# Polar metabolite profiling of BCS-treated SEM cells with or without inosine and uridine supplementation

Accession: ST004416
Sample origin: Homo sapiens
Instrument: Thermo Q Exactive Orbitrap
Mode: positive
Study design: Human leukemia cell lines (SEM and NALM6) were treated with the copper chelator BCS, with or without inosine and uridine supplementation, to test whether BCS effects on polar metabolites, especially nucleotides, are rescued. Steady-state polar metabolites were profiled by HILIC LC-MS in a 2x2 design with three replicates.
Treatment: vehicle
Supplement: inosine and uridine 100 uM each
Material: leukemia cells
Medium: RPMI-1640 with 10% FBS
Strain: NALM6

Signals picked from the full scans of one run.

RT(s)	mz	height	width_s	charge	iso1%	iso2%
528	162.076	8.2e6	17	1	7	-
528	139.055	2.8e6	17	-	-	-
528	180.087	2.7e6	22	-	-	-
528	88.039	1.1e6	22	-	-	-
530	134.045	5.3e6	16	1	5	-
530	173.021	3.1e6	14	-	-	-
530	477.081	2.6e6	21	1	20	-
531	118.086	5.1e6	26	-	-	-
531	98.984	1.4e6	14	-	-	-
533	410.073	2.1e6	25	1	13	-
533	130.159	1.8e6	10	-	-	-
533	321.092	1.2e6	18	1	16	-
534	102.055	5.3e6	10	-	-	-
534	419.081	2.2e6	17	1	22	-
534	437.092	1.2e6	31	1	19	-
535	250.092	2.0e6	17	-	-	-
535	459.073	1.7e6	14	1	22	-
539	262.050	5.6e6	34	1	5	-
539	184.082	2.0e6	35	-	-	-
540	245.113	3.0e6	16	1	11	-
540	205.082	1.1e6	13	-	-	-
542	428.036	3.8e6	22	1	12	-
542	130.159	2.6e6	9	-	-	-
542	269.099	1.2e6	220	-	-	-
543	102.055	4.9e6	17	-	-	-
543	212.043	1.6e6	13	-	-	-
544	138.055	2.8e6	7	-	-	-
547	608.089	1.2e7	15	1	20	5
547	630.069	1.4e6	18	1	22	-
548	204.086	8.0e6	17	1	9	-
548	320.060	1.7e6	38	-	-	-
548	144.065	1.6e6	23	-	-	-
549	130.159	2.7e6	8	1	10	-
553	166.071	6.3e7	22	1	6	1
556	275.087	2.5e6	23	1	11	-
557	120.065	3.3e6	44	-	-	-
557	365.068	3.0e6	27	-	-	-
557	231.097	2.8e6	16	1	10	-
557	319.076	1.3e6	24	1	16	-
558	293.097	2.0e7	17	1	10	2
558	360.113	2.6e6	25	1	13	-
558	224.076	2.4e6	72	-	-	-
559	402.087	6.9e6	5	-	-	-
559	130.159	2.9e6	154	-	-	-
559	407.042	2.5e6	5	-	-	-
559	384.077	2.3e6	5	-	-	-
559	349.054	1.9e6	14	1	10	-
559	428.083	1.6e6	16	1	12	-
559	251.087	1.5e6	7	-	-	-
559	446.094	1.3e6	9	-	-	-
559	193.054	1.0e6	21	-	-	-
559	385.060	1.0e6	8	-	-	-
561	102.055	4.4e6	56	-	-	-
561	131.034	1.5e6	22	-	-	-
562	210.061	1.5e7	21	1	7	2
562	174.040	4.6e6	28	1	7	-
562	156.029	1.0e6	28	-	-	-
563	192.050	1.4e7	21	-	-	-
563	233.026	8.2e6	17	1	8	2
563	228.071	1.4e6	15	-	-	-
564	230.066	2.3e6	36	-	-	-
564	112.039	1.2e6	57	-	-	-
565	278.086	2.1e6	35	-	-	-
565	248.076	1.6e6	15	1	12	-
566	296.097	1.6e6	35	1	13	-
566	322.076	1.5e6	21	-	-	-
567	338.341	2.7e6	185	-	-	-
569	226.056	1.9e6	13	-	-	-
570	231.011	7.2e6	15	1	7	2
570	358.097	1.4e6	36	1	12	-
570	363.053	1.2e6	37	1	13	-
573	263.123	2.4e6	15	1	10	-
574	226.180	1.6e6	283	-	-	-
579	335.073	2.5e6	13	1	9	-
583	104.107	1.3e6	34	-	-	-
586	165.087	6.4e6	34	-	-	-
595	347.058	1.8e6	24	-	-	-
596	165.088	5.7e6	3	-	-	-
598	261.071	1.1e6	15	1	14	-
600	340.087	1.1e6	23	1	11	-
602	342.102	2.7e6	15	1	11	-
602	136.062	1.5e6	41	-	-	-
607	231.011	5.4e6	56	1	7	2
607	405.009	3.4e6	17	1	10	3
607	584.088	2.3e6	14	1	18	5
608	226.056	8.2e6	30	1	6	2
608	422.035	1.3e6	16	1	11	-
609	136.062	3.9e6	7	-	-	-
612	737.993	4.6e6	16	1	30	19
613	136.062	4.3e6	7	1	5	-
614	291.129	1.9e6	14	1	12	-
615	508.003	3.0e7	20	1	12	3
615	529.971	7.9e6	19	1	24	15
615	570.998	4.0e6	20	1	27	15
616	212.095	1.1e7	214	-	-	-
621	382.078	3.1e6	24	1	13	3
624	365.082	1.5e6	44	1	15	-
624	321.092	1.0e6	5	-	-	-
632	360.113	1.2e6	15	1	13	-
634	277.102	1.2e6	14	1	12	-
634	365.068	1.1e6	17	-	-	-
639	242.642	2.9e6	19	2	23	-
643	442.063	1.6e6	34	1	16	-
661	156.077	3.0e6	39	1	9	-
661	247.056	1.5e6	15	1	8	-
664	165.088	4.9e6	54	-	-	-
664	366.066	1.6e6	18	1	13	-
665	156.077	3.1e6	18	-	-	-
665	322.076	1.3e6	19	1	11	-
666	262.050	2.2e6	56	1	5	-
672	410.073	1.1e6	29	-	-	-
673	428.083	2.7e6	20	1	13	-
673	263.087	1.7e6	13	1	8	-
678	201.039	1.9e6	18	1	9	-
679	166.071	2.4e6	5	-	-	-
679	278.087	1.6e6	5	-	-	-
679	231.097	1.4e6	7	-	-	-
684	502.002	5.3e6	16	1	11	4
684	506.944	2.8e6	16	1	23	16
684	547.972	2.3e6	16	1	26	16
685	484.975	7.7e6	16	1	11	3
685	384.077	1.5e6	18	1	14	4
688	307.077	1.2e6	16	1	11	-
689	215.016	1.6e6	22	-	-	-
693	184.073	1.2e7	50	-	-	-
704	361.039	1.7e6	21	1	14	3
706	505.960	1.1e6	20	1	28	15
708	483.991	3.6e6	19	1	12	3
709	266.050	1.1e6	16	1	9	-
711	400.088	1.3e6	15	1	13	-
718	402.087	1.2e6	15	1	15	-
737	133.097	1.1e6	20	1	6	-
748	523.998	2.5e6	20	1	13	4
763	366.066	2.0e6	18	1	14	3
773	156.077	2.8e6	24	-	-	-
787	322.076	2.8e7	13	1	12	2
788	344.058	2.1e7	14	1	13	3
788	665.128	7.3e6	11	1	26	7
788	360.032	3.6e6	15	-	-	-
788	304.066	3.2e6	12	1	11	2
788	246.181	1.3e6	21	-	-	-
788	380.129	1.1e6	13	1	15	-
805	155.127	5.5e6	20	-	-	-
805	137.103	3.1e6	19	-	-	-
822	175.119	2.2e7	6	-	-	-
831	130.159	1.1e6	7	-	-	-
838	175.119	8.4e7	31	1	6	-
838	184.124	1.3e6	32	-	-	-
839	171.149	1.6e6	69	-	-	-
842	176.116	1.2e6	32	-	-	-
843	185.127	3.3e7	32	-	-	-
868	156.077	1.8e6	26	-	-	-
885	156.077	2.0e6	111	-	-	-
980	165.088	1.7e6	16	-	-	-
980	175.119	1.6e6	16	-	-	-
995	175.119	1.4e6	7	-	-	-
1009	165.087	4.4e6	23	-	-	-
1015	165.087	4.3e6	15	1	4	1
1017	128.953	1.0e6	23	-	-	-
1026	128.953	1.7e6	9	-	-	-
1031	128.953	2.0e6	5	-	-	-
